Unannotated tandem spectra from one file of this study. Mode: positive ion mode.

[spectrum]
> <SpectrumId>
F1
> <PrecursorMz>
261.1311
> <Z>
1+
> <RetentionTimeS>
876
Ion m/z;I
260.121;6
261.131;49
261.133;100
261.136;69
261.139;14

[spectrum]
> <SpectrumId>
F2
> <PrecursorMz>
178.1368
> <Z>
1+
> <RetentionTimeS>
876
Ion m/z;I
107.077;8
108.083;3
110.084;12
116.050;8
133.085;12
134.088;6
161.092;10
162.057;5
178.134;34
178.136;100
178.138;48

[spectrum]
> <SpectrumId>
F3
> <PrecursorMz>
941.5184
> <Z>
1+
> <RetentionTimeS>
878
Ion m/z;I
101.060;13
315.186;9
758.491;8
871.467;9
938.582;5
939.405;11
939.512;22
939.609;14
941.513;46
941.528;100

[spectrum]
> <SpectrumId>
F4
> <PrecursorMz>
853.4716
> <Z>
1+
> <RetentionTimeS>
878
Ion m/z;I
135.003;17
582.373;9
585.191;9
609.335;10
700.452;14
814.797;5
853.465;89
853.474;100
853.484;61

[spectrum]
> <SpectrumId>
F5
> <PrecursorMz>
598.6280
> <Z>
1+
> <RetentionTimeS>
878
Ion m/z;I
270.322;15
598.628;95
598.635;100

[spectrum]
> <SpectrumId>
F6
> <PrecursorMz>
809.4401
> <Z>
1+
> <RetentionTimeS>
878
Ion m/z;I
454.867;10
640.325;5
643.107;3
807.277;5
809.438;57
809.451;100

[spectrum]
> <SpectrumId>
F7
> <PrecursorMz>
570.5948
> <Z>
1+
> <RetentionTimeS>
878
Ion m/z;I
240.268;11
570.592;47
570.600;100

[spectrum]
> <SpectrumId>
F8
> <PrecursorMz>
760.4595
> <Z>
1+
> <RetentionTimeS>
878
Ion m/z;I
105.070;100
105.072;43
105.074;45
132.987;10
147.086;16
225.134;8
522.163;11
627.023;15
655.384;18
744.442;16
753.494;18
754.422;15
757.468;16
757.486;12
758.469;13
760.459;39
760.463;24
760.468;29

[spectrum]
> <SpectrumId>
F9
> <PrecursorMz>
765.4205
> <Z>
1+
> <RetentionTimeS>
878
Ion m/z;I
105.070;11
121.064;11
133.089;8
697.277;6
739.415;8
745.495;9
751.175;6
758.451;6
760.472;7
761.457;6
761.488;6
763.364;6
763.513;7
765.413;37
765.417;35
765.422;100
765.426;59
765.431;28

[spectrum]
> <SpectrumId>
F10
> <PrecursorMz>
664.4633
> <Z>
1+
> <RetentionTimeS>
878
Ion m/z;I
121.068;39
133.087;27
133.091;30
145.124;20
145.138;4
361.299;21
624.532;26
650.546;15
662.503;9
664.461;23
664.473;100

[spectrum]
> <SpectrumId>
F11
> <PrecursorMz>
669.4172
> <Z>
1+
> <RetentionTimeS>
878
Ion m/z;I
101.060;24
133.085;10
173.118;21
217.181;5
243.027;2
245.177;8
483.173;4
533.297;4
623.332;1
640.401;6
652.466;4
653.464;7
667.401;6
667.442;10
669.419;100

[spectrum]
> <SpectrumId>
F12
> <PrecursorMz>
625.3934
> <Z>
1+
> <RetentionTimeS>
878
Ion m/z;I
105.070;16
139.041;6
505.319;10
548.142;1
623.289;9
623.340;7
623.384;4
623.427;15
625.397;100

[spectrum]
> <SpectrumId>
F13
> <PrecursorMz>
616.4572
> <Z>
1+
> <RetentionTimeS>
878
Ion m/z;I
135.104;13
217.100;35
217.107;100
217.130;34
229.219;22
283.189;20
299.230;25
366.230;22
449.296;26
459.286;17
480.107;24
523.236;21
530.396;12
599.432;5
599.436;6
599.444;26
616.463;19

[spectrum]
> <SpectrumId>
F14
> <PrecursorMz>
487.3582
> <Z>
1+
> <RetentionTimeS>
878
Ion m/z;I
119.052;9
173.077;10
222.142;9
299.162;9
300.166;6
312.143;5
315.189;10
325.267;3
328.217;4
359.215;5
445.249;6
471.332;16
472.338;6
487.361;100

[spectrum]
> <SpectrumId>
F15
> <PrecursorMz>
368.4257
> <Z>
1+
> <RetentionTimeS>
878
Ion m/z;I
368.041;1
368.314;2
368.326;1
368.426;78
368.429;100
368.432;30

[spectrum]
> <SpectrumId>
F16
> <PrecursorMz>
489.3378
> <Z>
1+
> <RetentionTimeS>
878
Ion m/z;I
335.179;5
363.206;5
489.338;48
489.345;100

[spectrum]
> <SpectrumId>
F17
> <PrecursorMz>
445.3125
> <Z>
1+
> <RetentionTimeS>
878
Ion m/z;I
323.226;4
445.312;30
445.316;43
445.319;100

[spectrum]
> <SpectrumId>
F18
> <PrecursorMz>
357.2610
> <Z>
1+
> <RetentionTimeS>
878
Ion m/z;I
151.066;11
200.078;9
357.259;32
357.262;100
357.265;55

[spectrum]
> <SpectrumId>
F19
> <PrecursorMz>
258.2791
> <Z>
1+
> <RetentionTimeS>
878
Ion m/z;I
240.273;12
258.281;100

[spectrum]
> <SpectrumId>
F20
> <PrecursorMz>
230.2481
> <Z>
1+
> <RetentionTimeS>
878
Ion m/z;I
229.274;7
229.276;5
230.186;4
230.248;69
230.251;100
230.253;26

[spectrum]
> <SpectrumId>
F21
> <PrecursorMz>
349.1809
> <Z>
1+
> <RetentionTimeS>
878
Ion m/z;I
104.997;17
126.975;10
165.015;17
253.006;6
308.155;26
349.181;51
349.183;100

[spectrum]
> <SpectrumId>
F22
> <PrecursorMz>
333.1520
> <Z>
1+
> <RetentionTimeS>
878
Ion m/z;I
96.923;11
129.990;10
198.955;6
248.955;7
265.065;10
333.148;14
333.151;100
333.154;66

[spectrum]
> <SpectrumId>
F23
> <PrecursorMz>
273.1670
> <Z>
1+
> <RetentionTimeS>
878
Ion m/z;I
123.018;11
200.111;10
242.059;8
273.166;32
273.169;100

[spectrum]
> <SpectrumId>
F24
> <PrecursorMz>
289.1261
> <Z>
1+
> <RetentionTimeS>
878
Ion m/z;I
213.072;4
230.973;4
259.117;3
289.124;15
289.126;42
289.129;100

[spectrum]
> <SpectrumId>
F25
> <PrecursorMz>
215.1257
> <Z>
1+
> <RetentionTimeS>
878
Ion m/z;I
214.093;24
214.104;23
214.148;12
215.128;58
215.130;100
215.132;19

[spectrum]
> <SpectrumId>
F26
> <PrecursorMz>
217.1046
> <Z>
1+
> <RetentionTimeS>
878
Ion m/z;I
217.105;13
217.107;100
217.109;68
217.251;2

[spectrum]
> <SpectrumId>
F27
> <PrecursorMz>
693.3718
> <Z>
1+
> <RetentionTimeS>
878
Ion m/z;I
111.041;14
111.046;14
142.061;17
153.054;15
155.069;12
156.064;15
156.080;5
609.073;2
609.350;4
625.405;10
626.271;11
691.347;9
691.439;3
691.501;9
693.368;43
693.372;39
693.377;88
693.381;100

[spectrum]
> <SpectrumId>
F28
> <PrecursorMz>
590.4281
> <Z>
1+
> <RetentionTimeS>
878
Ion m/z;I
103.078;65
121.068;61
133.089;38
135.120;54
191.107;50
221.142;37
265.184;51
317.034;42
427.297;32
455.241;38
521.142;50
573.396;43
573.400;56
574.400;56
575.407;46
590.424;40
590.428;81
590.436;100

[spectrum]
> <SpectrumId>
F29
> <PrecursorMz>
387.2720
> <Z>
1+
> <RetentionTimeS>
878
Ion m/z;I
301.177;8
319.227;12
329.174;14
341.166;9
343.194;10
345.164;27
387.267;25
387.270;12
387.273;100
387.276;69

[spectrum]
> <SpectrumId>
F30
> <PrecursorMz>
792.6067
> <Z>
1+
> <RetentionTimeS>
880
Ion m/z;I
109.103;2
128.146;8
129.105;2
129.148;3
130.125;2
130.161;100
131.163;7
209.118;2
792.604;2
792.612;2

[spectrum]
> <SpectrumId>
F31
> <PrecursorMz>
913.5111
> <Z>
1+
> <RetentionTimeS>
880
Ion m/z;I
133.087;12
171.103;16
177.115;26
205.111;10
279.199;11
606.444;16
817.492;18
850.564;11
864.627;14
895.568;9
905.474;12
905.607;17
908.563;15
913.499;63
913.504;31
913.509;81
913.514;100
913.518;38

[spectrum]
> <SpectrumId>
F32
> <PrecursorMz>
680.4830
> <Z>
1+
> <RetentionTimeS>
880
Ion m/z;I
303.237;8
507.431;13
607.390;8
615.588;9
663.447;54
663.451;38
663.455;80
663.459;100
663.463;40
663.467;22
664.449;8
664.453;21
664.457;25
664.461;38
664.465;25
664.469;20
664.477;19
665.459;15

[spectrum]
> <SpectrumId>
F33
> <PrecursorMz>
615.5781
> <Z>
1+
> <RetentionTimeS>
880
Ion m/z;I
98.059;4
131.163;7
215.056;7
559.518;4
612.706;4
613.516;5
613.563;5
613.727;5
615.580;100

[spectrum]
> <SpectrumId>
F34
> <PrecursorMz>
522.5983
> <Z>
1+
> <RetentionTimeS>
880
Ion m/z;I
522.369;5
522.409;1
522.600;100

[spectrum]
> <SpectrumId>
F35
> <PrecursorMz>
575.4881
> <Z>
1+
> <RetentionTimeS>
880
Ion m/z;I
101.074;19
130.159;16
389.362;9
391.376;5
418.368;13
575.491;17
575.495;100

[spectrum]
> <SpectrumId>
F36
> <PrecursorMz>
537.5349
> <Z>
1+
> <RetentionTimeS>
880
Ion m/z;I
281.302;16
282.283;7
282.299;5
299.310;33
300.308;6
537.539;100

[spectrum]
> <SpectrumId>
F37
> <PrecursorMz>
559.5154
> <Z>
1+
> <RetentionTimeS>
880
Ion m/z;I
100.114;1
101.084;1
200.243;1
559.518;49
559.522;100

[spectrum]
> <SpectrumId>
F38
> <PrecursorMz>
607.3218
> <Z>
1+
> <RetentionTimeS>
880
Ion m/z;I
99.081;7
130.163;6
177.117;13
189.014;5
200.245;6
439.151;6
529.403;4
539.145;4
541.338;5
575.449;6
591.458;10
605.316;3
605.405;6
605.409;5
605.436;8
607.320;52
607.323;46
607.327;100

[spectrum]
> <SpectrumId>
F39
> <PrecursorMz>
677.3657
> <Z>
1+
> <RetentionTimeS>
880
Ion m/z;I
111.046;7
171.064;6
243.120;7
441.140;6
509.316;5
516.298;1
609.327;6
609.342;23
610.349;9
610.459;1
675.365;5
675.455;4
677.358;45
677.371;100

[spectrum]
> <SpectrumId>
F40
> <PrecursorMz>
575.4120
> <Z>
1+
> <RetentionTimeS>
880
Ion m/z;I
115.075;12
118.124;15
121.069;24
173.081;11
439.151;19
447.265;11
507.139;18
509.156;11
541.360;14
559.376;11
559.380;12
559.388;26
559.395;19
575.404;15
575.407;39
575.411;25
575.415;100
575.419;58

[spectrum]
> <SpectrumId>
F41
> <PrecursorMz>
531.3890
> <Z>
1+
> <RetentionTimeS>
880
Ion m/z;I
101.074;9
121.068;14
130.161;20
221.137;6
233.193;8
255.174;5
265.166;9
277.219;8
365.266;9
397.200;8
403.232;13
403.238;21
464.169;10
513.390;5
515.357;28
515.365;29
516.359;4
531.390;100

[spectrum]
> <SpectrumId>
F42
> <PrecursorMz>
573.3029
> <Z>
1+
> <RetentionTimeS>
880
Ion m/z;I
98.034;5
111.044;9
330.127;5
346.996;6
369.094;6
403.229;4
440.241;3
513.146;8
523.298;7
541.242;8
543.310;1
573.298;20
573.302;50
573.306;100
573.309;32

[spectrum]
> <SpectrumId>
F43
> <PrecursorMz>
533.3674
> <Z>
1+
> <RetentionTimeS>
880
Ion m/z;I
265.109;5
365.937;2
531.292;4
533.370;100

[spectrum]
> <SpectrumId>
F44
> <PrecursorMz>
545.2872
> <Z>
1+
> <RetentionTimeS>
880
Ion m/z;I
142.062;2
155.070;7
199.097;15
376.836;6
399.108;9
440.284;12
479.114;6
503.314;8
543.244;5
543.362;19
545.290;100

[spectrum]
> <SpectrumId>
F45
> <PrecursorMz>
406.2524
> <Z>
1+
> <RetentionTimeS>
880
Ion m/z;I
119.088;6
119.090;9
196.114;14
196.116;13
390.223;6
391.232;8
406.252;42
406.255;100
406.258;53

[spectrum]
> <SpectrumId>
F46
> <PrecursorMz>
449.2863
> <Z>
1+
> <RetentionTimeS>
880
Ion m/z;I
102.090;6
112.046;4
127.014;1
211.185;3
237.092;3
388.247;4
409.120;5
447.269;3
449.289;60
449.293;100

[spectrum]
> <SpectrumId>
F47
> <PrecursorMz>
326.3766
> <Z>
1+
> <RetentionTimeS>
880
Ion m/z;I
326.376;14
326.379;100
326.382;52
326.385;70

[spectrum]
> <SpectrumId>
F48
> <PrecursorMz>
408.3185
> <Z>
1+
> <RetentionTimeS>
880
Ion m/z;I
109.101;11
119.090;7
134.101;14
135.004;13
136.114;24
154.127;8
198.151;8
198.155;11
199.153;7
211.114;2
211.173;12
211.180;12
211.203;19
307.188;12
408.319;26
408.322;100

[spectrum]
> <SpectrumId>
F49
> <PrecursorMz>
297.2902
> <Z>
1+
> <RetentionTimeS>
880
Ion m/z;I
156.082;25
171.153;24
186.224;30
297.287;23
297.290;100
297.293;99

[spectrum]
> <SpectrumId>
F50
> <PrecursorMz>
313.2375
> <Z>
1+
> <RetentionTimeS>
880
Ion m/z;I
141.105;5
313.236;100
313.239;74
313.242;47

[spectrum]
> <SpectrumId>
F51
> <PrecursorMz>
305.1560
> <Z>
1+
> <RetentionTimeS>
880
Ion m/z;I
126.975;8
170.967;5
179.974;8
215.091;4
237.046;6
246.036;6
287.091;10
305.153;21
305.156;31
305.159;100

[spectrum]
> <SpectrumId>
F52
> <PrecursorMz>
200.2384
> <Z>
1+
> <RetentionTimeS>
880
Ion m/z;I
116.144;3
116.146;9
116.147;1
200.238;63
200.241;100

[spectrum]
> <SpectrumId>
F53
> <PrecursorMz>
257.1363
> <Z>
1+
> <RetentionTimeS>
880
Ion m/z;I
120.991;10
122.926;29
126.975;12
257.137;35
257.140;100

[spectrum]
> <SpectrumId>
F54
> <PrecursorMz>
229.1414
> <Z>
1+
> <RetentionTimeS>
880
Ion m/z;I
130.087;7
229.142;100
229.144;91

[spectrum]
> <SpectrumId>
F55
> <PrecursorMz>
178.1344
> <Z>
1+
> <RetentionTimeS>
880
Ion m/z;I
107.061;20
108.085;9
118.070;6
121.081;8
135.102;6
149.107;9
160.099;4
178.136;100
178.138;25

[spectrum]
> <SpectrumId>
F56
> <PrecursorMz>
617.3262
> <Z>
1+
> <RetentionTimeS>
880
Ion m/z;I
447.198;12
529.156;12
549.282;7
575.078;9
617.326;28
617.330;100
617.334;51

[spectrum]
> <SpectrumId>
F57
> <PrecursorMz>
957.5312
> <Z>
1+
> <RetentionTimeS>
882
Ion m/z;I
105.077;13
173.118;18
199.135;33
603.385;15
773.505;9
793.213;18
819.328;3
955.374;18
955.486;16
955.505;23
955.510;24
955.803;21
957.524;28
957.534;76
957.539;26
957.544;100

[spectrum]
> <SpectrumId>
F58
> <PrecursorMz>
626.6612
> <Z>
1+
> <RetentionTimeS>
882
Ion m/z;I
626.655;25
626.659;57
626.663;53
626.667;100
626.671;21
626.690;4

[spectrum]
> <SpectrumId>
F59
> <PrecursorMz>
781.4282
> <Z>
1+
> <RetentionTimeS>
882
Ion m/z;I
123.084;9
142.066;9
170.967;9
199.140;7
532.305;1
629.375;8
736.440;1
779.436;8
781.432;100

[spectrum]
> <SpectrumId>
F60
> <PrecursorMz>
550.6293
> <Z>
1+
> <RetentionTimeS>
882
Ion m/z;I
546.966;1
547.861;3
550.624;78
550.628;38
550.631;100
550.635;26

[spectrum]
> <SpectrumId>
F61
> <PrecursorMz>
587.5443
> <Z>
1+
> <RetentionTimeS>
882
Ion m/z;I
129.105;7
129.150;5
130.161;54
131.163;4
273.263;6
585.539;5
587.552;100

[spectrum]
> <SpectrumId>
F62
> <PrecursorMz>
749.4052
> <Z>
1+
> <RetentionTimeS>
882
Ion m/z;I
152.049;9
216.923;7
577.088;10
603.362;8
680.240;9
689.197;7
725.468;8
727.462;6
730.461;8
737.396;9
738.409;7
739.406;9
745.495;10
749.396;25
749.400;41
749.404;69
749.409;100
749.413;39

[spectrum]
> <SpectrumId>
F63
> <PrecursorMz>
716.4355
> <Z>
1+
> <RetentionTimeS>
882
Ion m/z;I
105.035;22
105.070;35
105.072;64
133.089;15
147.082;20
147.084;19
165.094;18
235.908;19
485.288;18
488.024;17
557.252;15
583.216;18
611.345;17
700.418;17
716.431;27
716.435;25
716.439;63
716.443;100

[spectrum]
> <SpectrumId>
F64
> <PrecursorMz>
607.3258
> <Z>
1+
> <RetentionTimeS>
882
Ion m/z;I
99.085;6
119.049;7
130.161;8
201.244;6
473.121;2
523.363;4
539.141;9
541.139;4
544.316;2
591.450;6
605.405;4
605.409;3
605.436;3
605.459;6
607.320;40
607.323;100
607.327;53
607.331;33

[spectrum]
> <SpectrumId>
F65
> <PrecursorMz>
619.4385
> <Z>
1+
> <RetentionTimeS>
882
Ion m/z;I
132.992;19
133.089;12
263.178;14
309.188;10
409.312;3
549.142;5
601.403;10
601.449;12
603.447;12
604.414;11
605.401;8
617.157;2
617.460;9
617.479;7
619.432;33
619.436;13
619.440;72
619.444;100

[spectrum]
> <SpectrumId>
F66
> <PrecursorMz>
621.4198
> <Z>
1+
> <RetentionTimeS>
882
Ion m/z;I
491.111;15
618.788;13
619.299;13
619.401;8
619.476;12
621.416;38
621.424;100

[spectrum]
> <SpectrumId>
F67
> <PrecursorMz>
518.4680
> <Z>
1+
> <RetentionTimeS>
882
Ion m/z;I
108.082;3
151.100;4
198.151;4
198.153;4
209.201;2
211.178;4
211.180;6
211.185;3
211.254;1
212.185;5
459.306;3
477.341;2
518.465;27
518.469;56
518.472;100

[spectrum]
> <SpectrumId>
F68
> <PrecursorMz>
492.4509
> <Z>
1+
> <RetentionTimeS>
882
Ion m/z;I
98.061;16
211.153;7
211.182;10
357.148;16
431.377;9
460.425;9
492.454;100

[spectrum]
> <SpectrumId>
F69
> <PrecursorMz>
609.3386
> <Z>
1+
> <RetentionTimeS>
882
Ion m/z;I
608.325;1
609.315;1
609.339;41
609.342;100
609.346;33
609.370;1
609.374;1
609.573;1

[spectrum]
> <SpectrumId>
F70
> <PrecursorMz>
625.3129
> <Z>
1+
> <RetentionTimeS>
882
Ion m/z;I
105.070;2
623.316;2
623.324;3
625.314;100
625.318;81

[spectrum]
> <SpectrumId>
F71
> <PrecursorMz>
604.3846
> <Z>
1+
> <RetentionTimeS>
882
Ion m/z;I
121.066;32
147.113;10
163.078;41
164.081;11
177.127;62
177.132;100
178.136;9
207.101;10
207.105;15
251.127;11
263.168;36
263.178;11
264.171;11
475.231;35
476.234;11
531.299;13
602.399;18
604.387;62

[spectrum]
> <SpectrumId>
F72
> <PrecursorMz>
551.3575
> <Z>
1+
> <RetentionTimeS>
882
Ion m/z;I
111.044;6
173.118;13
259.163;8
366.239;5
427.206;5
485.141;16
513.390;9
545.408;6
549.175;6
549.357;12
549.360;15
549.390;12
549.464;7
551.351;20
551.355;64
551.358;100
551.362;34

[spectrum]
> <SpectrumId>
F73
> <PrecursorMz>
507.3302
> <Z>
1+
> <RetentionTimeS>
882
Ion m/z;I
129.054;11
149.098;13
171.068;2
365.278;8
373.228;3
507.324;14
507.328;49
507.331;100
507.335;39

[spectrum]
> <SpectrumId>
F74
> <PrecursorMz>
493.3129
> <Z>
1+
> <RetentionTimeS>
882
Ion m/z;I
112.051;5
127.039;6
142.064;7
156.078;9
156.080;6
218.088;8
341.163;7
425.232;5
427.154;7
477.127;1
493.310;33
493.313;100
493.317;94
493.320;38

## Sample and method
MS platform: timsTOF fleX
Method: timsTOF fleX
Run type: blank
Dataset: TIMSCONVERT Raw Data LC-TIMS-MS/MS MALDI-TIMS-qTOF-DD MAALDI-TIMS-qTOF-IMS
